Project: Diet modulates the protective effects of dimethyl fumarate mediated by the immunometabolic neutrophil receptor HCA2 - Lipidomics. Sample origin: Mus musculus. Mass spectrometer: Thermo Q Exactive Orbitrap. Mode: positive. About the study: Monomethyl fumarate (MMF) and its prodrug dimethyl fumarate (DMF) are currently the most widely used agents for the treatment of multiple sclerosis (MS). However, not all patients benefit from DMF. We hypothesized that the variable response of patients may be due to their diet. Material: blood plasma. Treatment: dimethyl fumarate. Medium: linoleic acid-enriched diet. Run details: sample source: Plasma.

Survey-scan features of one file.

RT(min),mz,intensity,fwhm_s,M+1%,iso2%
11.83,1590.173,3.1e6,13,-,-
11.83,791.613,2.8e6,19,-,-
11.83,1227.896,2.2e6,33,93,-
11.83,1680.699,2.0e6,23,-,-
11.83,1274.395,1.9e6,30,104,-
11.83,1689.185,1.6e6,33,61,-
11.83,1221.396,1.5e6,33,133,-
11.83,1662.180,1.3e6,26,-,-
11.89,1532.200,5.8e6,19,95,45
11.89,1714.194,2.8e6,26,102,74
11.89,835.099,2.0e6,23,-,-
11.89,1228.899,1.4e6,30,168,-
11.89,1275.898,1.3e6,16,-,-
11.89,1604.202,1.2e6,16,-,-
11.89,1601.696,1.1e6,16,-,-
11.89,1578.182,9.3e5,16,-,-
11.89,864.573,8.7e5,26,-,-
11.94,1558.215,8.7e6,19,101,49
11.94,742.573,8.1e6,22,50,-
11.94,1554.182,2.9e6,16,103,-
11.94,1207.398,1.9e6,19,124,-
11.94,613.556,1.7e6,16,-,-
11.94,746.677,1.5e6,18,45,-
11.94,1613.705,1.4e6,13,103,-
11.94,1194.390,1.4e6,16,125,-
11.94,1308.896,1.0e6,12,99,-
11.94,1492.207,8.8e5,12,95,-
11.94,1668.698,8.0e5,12,-,-
11.94,1261.892,7.5e5,12,134,-
11.94,1220.403,6.5e5,15,105,-
11.94,1569.194,6.0e5,12,-,-
11.94,1206.891,5.2e5,12,-,-
11.94,1342.885,4.8e5,12,-,-
11.99,1580.197,6.3e6,19,88,69
11.99,919.576,1.7e6,26,53,-
11.99,1246.907,1.1e6,12,85,-
11.99,892.558,1.1e6,18,-,-
11.99,806.651,1.0e6,9,-,-
11.99,1174.896,7.9e5,12,-,-
11.99,1214.391,5.7e5,22,-,-
11.99,894.560,5.4e5,19,-,-
11.99,834.681,5.2e5,15,-,-
12.04,846.598,8.8e6,22,50,-
12.04,970.574,1.9e6,26,57,-
12.04,771.639,1.5e6,12,-,-
12.04,754.575,1.4e6,12,57,-
12.04,835.667,1.4e6,12,-,-
12.04,1469.894,1.0e6,10,-,-
12.04,1038.561,9.8e5,22,61,-
12.04,917.606,7.0e5,18,-,-
12.04,1593.197,6.1e5,15,-,-
12.04,1371.872,5.8e5,12,-,-
12.10,876.569,2.0e6,29,49,-
12.10,861.685,1.4e6,13,-,-
12.10,1375.076,1.2e6,16,-,-
12.10,780.551,8.5e5,43,59,-
12.10,1490.875,7.1e5,12,-,-
12.10,900.571,4.5e5,13,-,-
12.10,1106.550,4.5e5,16,-,-
12.10,1310.070,4.2e5,13,-,-
12.10,987.563,3.9e5,13,-,-
12.15,794.571,6.0e6,13,49,-
12.15,563.465,1.8e6,16,43,-
12.15,914.585,1.7e6,22,61,-
12.15,1401.092,1.6e6,16,96,39
12.15,833.586,1.4e6,33,-,-
12.15,653.551,1.4e6,12,-,-
12.15,732.554,6.3e5,44,47,-
12.15,1377.083,3.6e5,16,-,-
12.19,589.481,9.2e6,12,38,-
12.19,631.567,7.5e6,16,43,10
12.19,770.570,4.1e6,16,50,17
12.19,702.545,3.4e6,16,42,11
12.19,908.624,2.8e6,12,50,-
12.19,549.488,1.9e6,16,-,-
12.19,629.551,1.8e6,29,-,-
12.19,913.578,1.7e6,12,-,-
12.19,639.497,1.4e6,12,-,-
12.19,806.569,1.3e6,40,58,-
12.19,935.562,1.1e6,12,-,-
12.19,584.526,9.0e5,12,-,-
12.19,1335.082,8.3e5,12,-,-
12.19,784.623,5.0e5,20,-,-
12.19,804.553,4.6e5,19,-,-
12.19,634.541,3.7e5,12,-,-
12.26,778.576,9.8e6,13,53,14
12.26,665.513,4.4e6,13,-,-
12.26,958.690,3.5e6,17,-,-
12.26,844.619,3.4e6,13,53,-
12.26,637.556,1.9e6,13,-,-
12.26,660.557,1.6e6,17,52,-
12.26,801.560,7.7e5,13,-,-
12.26,849.614,4.7e5,16,-,-
12.31,890.587,3.3e6,22,52,-
12.31,615.496,2.6e6,18,35,-
12.31,928.602,2.0e6,18,56,-
12.31,728.560,1.7e6,21,40,-
12.31,1477.123,6.1e5,16,-,-
12.31,792.590,5.7e5,13,-,-
12.31,1411.113,4.4e5,13,-,-
12.37,984.706,3.5e6,18,58,22
12.37,850.629,2.8e6,22,67,-
12.37,1672.223,2.6e6,25,84,65
12.37,575.504,2.6e6,18,35,-
12.37,611.541,2.4e6,15,-,-
12.37,1630.212,1.7e6,28,97,-
12.37,1591.186,1.6e6,14,67,-
12.37,774.544,1.5e6,18,-,-
12.37,605.551,1.4e6,18,-,-
12.37,690.581,6.5e5,14,-,-
12.37,866.656,6.2e5,29,-,-
12.37,1540.165,5.6e5,28,-,-
12.37,774.930,5.1e5,19,-,-
12.43,1612.227,9.9e6,15,98,55
12.43,1650.239,9.4e6,15,97,53
12.43,1608.230,7.0e6,15,99,60
12.43,1564.167,6.1e6,15,115,54
12.43,2294.508,2.5e6,15,154,-
12.43,1427.104,2.5e6,22,106,43
12.43,1464.892,2.4e6,15,83,60
12.43,1797.315,2.1e6,15,-,-
12.43,610.541,1.8e6,18,-,-
12.43,1558.218,1.4e6,22,91,-
12.43,824.106,1.2e6,25,-,-
12.43,888.650,7.9e5,15,-,-
12.43,1170.746,7.9e5,15,-,-
12.43,1253.412,7.3e5,15,123,-
12.43,1617.182,5.8e5,22,-,-
12.50,812.537,1.1e7,19,46,13
12.50,766.611,8.4e6,21,43,12
12.50,600.520,7.6e6,18,39,-
12.50,1240.403,4.6e6,15,133,-
12.50,1634.212,3.2e6,28,96,67
12.50,1575.548,1.8e6,15,170,-
12.50,871.666,1.7e6,22,50,-
12.50,1646.708,1.4e6,21,-,-
12.50,1234.906,1.4e6,24,89,-
12.50,1170.245,1.3e6,15,-,-
12.50,1180.731,1.2e6,19,120,-
12.50,775.523,9.5e5,15,-,-
12.50,1526.869,7.0e5,19,-,-
12.50,663.454,6.5e5,44,-,-
12.56,605.475,5.1e6,18,46,-
12.56,848.651,3.9e6,21,58,-
12.56,850.571,3.7e6,22,48,-
12.56,835.097,2.3e6,15,-,-
12.56,1226.918,1.8e6,19,-,-
12.56,1228.403,1.4e6,18,127,-
12.62,862.630,6.8e6,18,54,-
12.62,1596.183,4.4e6,10,-,-
12.67,1478.870,1.1e7,14,90,-
12.67,1622.203,8.0e6,14,94,-
12.67,820.619,3.6e6,14,50,-
12.67,804.628,1.8e6,14,-,-
12.67,1546.175,1.5e6,27,-,-
12.73,1572.188,1.0e7,10,84,67
12.73,1611.722,4.9e6,31,-,-
12.73,1585.703,4.2e6,14,125,-
12.73,1547.250,4.0e6,17,82,-
12.73,1584.217,2.9e6,23,-,-
12.73,716.596,1.5e6,14,-,-
12.79,2006.025,4.9e6,20,38,-
12.79,2373.806,4.0e6,13,139,-
12.79,1612.218,3.8e6,34,-,-
12.79,2245.496,3.8e6,14,57,-
12.79,799.607,3.6e6,27,-,-
12.79,1603.693,3.0e6,13,-,-
12.79,1980.507,2.9e6,13,217,-
12.79,2385.323,2.3e6,16,-,-
12.79,788.862,2.2e6,17,-,-
12.79,2412.833,1.8e6,16,72,-
12.79,1586.229,1.6e6,24,-,-
12.79,2007.520,1.2e6,20,-,-
12.84,1587.213,8.8e6,16,174,-
12.84,2363.829,7.5e6,16,213,-
12.84,2781.623,7.0e6,9,40,-
12.84,1542.181,5.7e6,16,76,45
12.84,850.631,4.9e6,19,76,-
12.84,2364.342,4.8e6,12,331,-
12.84,1970.024,4.3e6,12,188,-
12.84,1576.010,4.3e6,12,95,-
12.84,2373.311,4.0e6,17,111,-
12.84,1576.441,3.6e6,16,118,-
12.84,728.559,3.3e6,13,-,-
12.84,1516.167,3.1e6,13,108,65
12.84,1990.002,2.9e6,13,53,-
12.84,2780.126,2.9e6,12,216,-
12.84,2769.639,2.8e6,12,-,-
12.84,1996.034,2.4e6,16,-,-
12.84,2124.612,2.0e6,12,-,-
12.84,265.199,2.0e6,12,-,-
12.84,1990.506,1.9e6,16,-,-
12.84,1577.401,1.8e6,16,-,-
12.84,265.311,1.8e6,12,-,-
12.84,394.050,1.8e6,16,-,-
12.84,2378.828,1.6e6,12,-,-
12.84,752.529,9.5e5,34,-,-
12.84,1639.242,9.5e5,20,-,-
12.90,1992.010,1.1e7,20,220,-
12.90,754.573,7.5e6,16,35,-
12.90,788.736,6.8e6,23,40,-
12.90,788.476,3.7e6,16,-,-
12.90,1614.244,2.5e6,20,-,-
12.90,788.026,2.0e6,20,-,-
12.90,613.555,1.6e6,12,-,-
12.90,2380.802,1.3e6,12,-,-
12.95,1193.411,7.8e6,20,150,-
12.95,2398.336,7.1e6,16,125,76
12.95,2397.839,5.9e6,16,139,-
12.95,770.570,4.3e6,13,-,-
12.95,2420.813,3.8e6,16,33,-
12.95,1558.175,3.7e6,13,-,-
12.95,2421.306,3.2e6,16,-,-
12.95,990.704,3.1e6,10,58,-
12.95,2395.831,2.6e6,12,-,-
12.95,1627.688,1.3e6,20,-,-
12.95,2023.497,1.3e6,12,58,-
12.95,2455.810,1.2e6,20,-,-
12.95,2035.010,1.1e6,24,-,-
12.99,1621.261,6.5e6,17,107,65
12.99,800.105,4.3e6,24,-,-
12.99,1632.201,3.9e6,14,137,-
12.99,1609.733,3.7e6,17,183,-
12.99,2003.530,2.9e6,17,200,-
12.99,1215.931,2.9e6,17,190,-
12.99,2025.997,2.6e6,24,224,-
12.99,2038.032,1.7e6,14,153,-
12.99,1643.725,1.3e6,14,180,-
12.99,2022.001,1.1e6,20,-,-
13.06,864.648,9.1e6,20,52,17
13.06,1666.195,7.0e6,17,107,66
13.06,826.571,4.0e6,41,47,-
13.06,1238.398,4.0e6,17,152,-
13.06,811.100,3.9e6,17,-,-
13.06,1250.427,2.1e6,14,-,-
13.06,1666.697,1.9e6,14,-,-
13.06,1735.190,1.4e6,11,-,-
13.06,1272.389,1.4e6,14,210,-
13.06,1306.887,1.2e6,11,-,-
13.06,1250.928,1.0e6,11,-,-
13.06,1246.891,9.0e5,14,86,-
13.06,1689.244,8.0e5,11,-,-
13.12,1217.416,2.5e6,24,144,-
13.12,946.573,2.4e6,27,62,-
13.12,895.576,2.1e6,27,45,-
13.12,1479.137,1.3e6,14,-,-
13.12,848.652,1.3e6,24,53,-
13.12,901.638,1.2e6,24,-,-
13.12,1252.409,1.2e6,10,-,-
13.12,868.556,1.1e6,20,45,37
13.12,847.664,1.0e6,18,-,-
13.12,1251.407,9.4e5,14,-,-
13.12,1242.922,4.9e5,14,-,-
13.18,1624.223,7.8e6,21,97,73
13.18,804.632,3.8e6,17,51,-
13.18,764.641,3.2e6,14,48,-
13.18,1592.244,3.2e6,14,110,54
13.18,782.653,2.1e6,14,56,-
13.18,1484.918,1.5e6,13,75,-
13.18,602.587,1.3e6,14,-,-
13.18,1230.418,1.2e6,13,154,-
13.18,686.573,1.1e6,14,-,-
13.18,1618.259,1.1e6,16,92,-
13.18,1501.945,1.0e6,17,97,-
13.18,1692.209,1.0e6,20,135,-
13.18,1189.790,9.6e5,10,-,-
13.18,1014.562,9.3e5,29,-,-
13.18,1506.898,9.3e5,13,65,-
13.18,1499.932,8.2e5,16,67,-
13.18,1167.811,8.0e5,10,-,-
13.18,813.118,6.5e5,13,-,-
13.18,1647.280,6.1e5,10,-,-
13.18,1505.889,4.5e5,13,-,-
13.18,1265.416,3.8e5,16,-,-
13.24,1628.254,2.6e6,16,77,39
13.24,1650.235,2.4e6,17,99,63
13.24,730.575,2.2e6,16,44,-
13.24,848.614,1.4e6,24,45,-
13.24,1566.226,1.4e6,10,104,47
13.24,823.604,1.3e6,13,83,-
13.24,691.529,9.9e5,20,58,-
13.24,815.715,9.6e5,16,-,-
13.24,928.602,8.2e5,23,66,-
13.24,589.556,7.5e5,13,-,-
13.24,815.572,7.1e5,20,-,-
13.24,918.617,5.4e5,41,-,-
13.24,637.557,4.6e5,13,-,-
13.24,837.114,4.6e5,13,-,-
13.24,1573.271,4.2e5,13,-,-
13.24,753.614,4.1e5,26,-,-
13.24,858.599,3.5e5,26,-,-
13.29,570.547,1.1e7,16,41,9
13.29,807.636,1.1e7,16,48,13
13.29,1398.150,9.7e6,13,82,36
13.29,904.602,7.7e6,38,55,17
13.29,860.614,7.4e6,20,54,-
13.29,1424.164,5.9e6,10,88,41
13.29,778.619,5.5e6,16,51,-
13.29,778.576,4.1e6,13,45,-
13.29,738.625,3.7e6,13,43,-
13.29,834.598,3.6e6,33,-,-
13.29,698.256,2.6e6,13,59,47
13.29,756.636,2.5e6,13,58,-
13.29,844.619,2.4e6,20,66,-
13.29,852.589,1.9e6,20,61,-
13.29,576.571,1.2e6,10,55,-
13.29,875.623,1.1e6,16,-,-
13.29,641.512,9.5e5,28,-,-
13.29,921.592,9.4e5,38,54,-
13.29,832.582,9.3e5,32,41,-
13.29,760.621,7.7e5,26,44,-
13.29,800.558,7.1e5,13,-,-
13.29,1448.164,7.1e5,13,-,-
13.29,1040.578,6.9e5,37,-,-
13.29,299.258,6.8e5,13,-,-
13.29,772.585,6.5e5,30,-,-
13.29,1397.131,5.5e5,13,-,-
13.29,894.571,5.2e5,45,-,-
13.29,678.528,5.0e5,13,-,-
13.29,1450.176,4.4e5,13,-,-
13.29,873.684,4.2e5,13,-,-
13.29,943.611,3.2e5,16,-,-
13.29,631.566,2.6e5,22,-,-
13.29,969.629,2.5e5,28,-,-
13.35,1198.092,9.6e6,13,77,31
13.35,746.571,6.6e6,16,40,9
13.35,605.585,5.3e6,16,42,10
13.35,820.619,3.4e6,19,52,-
13.35,605.551,3.1e6,16,39,10
13.35,609.534,2.5e6,13,-,-
13.35,837.681,2.4e6,16,43,-
13.35,754.575,1.8e6,16,-,-
13.35,626.514,1.5e6,13,-,-
13.35,768.553,1.3e6,16,44,-
13.35,809.589,1.2e6,59,-,-
13.35,569.541,9.3e5,13,-,-
13.35,806.569,8.5e5,72,66,-
13.35,890.664,7.8e5,23,55,-
13.35,859.667,7.5e5,13,51,-
13.35,346.333,7.0e5,13,-,-
13.35,1082.548,6.0e5,34,-,-
13.35,829.680,5.0e5,13,-,-
13.35,633.583,3.7e5,13,-,-
13.35,804.554,3.7e5,21,-,-
13.35,876.571,2.9e5,75,-,-
13.35,900.685,2.8e5,16,-,-
13.35,756.584,2.2e5,13,-,-
13.40,824.652,1.1e7,21,54,11
13.40,780.554,5.3e5,71,56,-
13.40,858.522,3.1e5,12,-,-
13.40,662.573,2.3e5,22,-,-
13.40,1096.567,2.2e5,24,-,-
13.40,776.559,2.2e5,22,-,-
13.45,776.618,2.1e6,36,42,-
13.45,1470.907,1.6e6,15,78,36
13.45,942.695,9.3e5,12,69,-
13.45,1492.890,8.8e5,15,90,-
13.45,1487.933,7.6e5,15,84,-
13.45,1458.908,4.8e5,12,88,-
13.45,1480.887,3.8e5,12,71,-
13.45,1475.935,3.6e5,12,88,-
13.45,641.588,3.4e5,15,66,-
13.50,830.648,4.8e6,14,59,16
13.50,808.669,1.5e6,10,42,-
13.50,790.656,1.2e6,10,51,-
13.50,628.604,9.6e5,14,43,-
13.50,1359.851,7.1e5,12,56,27
13.50,1337.869,6.6e5,14,75,41
13.50,1496.923,6.0e5,16,103,47
13.50,1518.905,4.4e5,16,89,47
13.50,852.679,3.5e5,12,-,-
13.50,1513.950,3.4e5,13,88,-
13.55,872.653,1.5e6,19,49,-
13.55,667.528,7.7e5,22,45,-
13.55,629.513,5.2e5,13,48,-
13.55,1644.275,4.4e5,13,104,57
13.55,548.505,4.0e5,13,-,-
13.55,969.716,2.6e5,22,-,-
13.55,553.460,2.4e5,10,-,-
13.55,590.550,2.2e5,10,-,-
13.59,972.590,1.1e6,41,53,-
13.59,814.570,5.6e5,22,-,-
13.59,765.562,3.6e5,12,-,-
13.62,990.747,8.4e5,12,51,-
13.62,1012.729,4.5e5,12,67,-
13.62,1108.565,4.4e5,31,59,-
13.62,1041.581,3.8e5,35,-,-
13.62,766.572,3.3e5,9,-,-
13.62,886.593,3.2e5,15,50,-
13.62,881.640,2.8e5,15,56,-
13.62,690.508,2.7e5,78,-,-
13.62,666.640,2.6e5,12,-,-
13.67,565.568,3.7e6,15,40,8
13.67,587.549,2.0e6,15,39,-
13.67,761.654,8.1e5,22,50,-
13.67,810.637,6.1e5,19,-,-
13.67,852.647,6.1e5,22,44,-
13.67,665.588,5.2e5,15,-,-
13.67,310.311,3.0e5,10,-,-
13.67,783.635,2.5e5,22,-,-
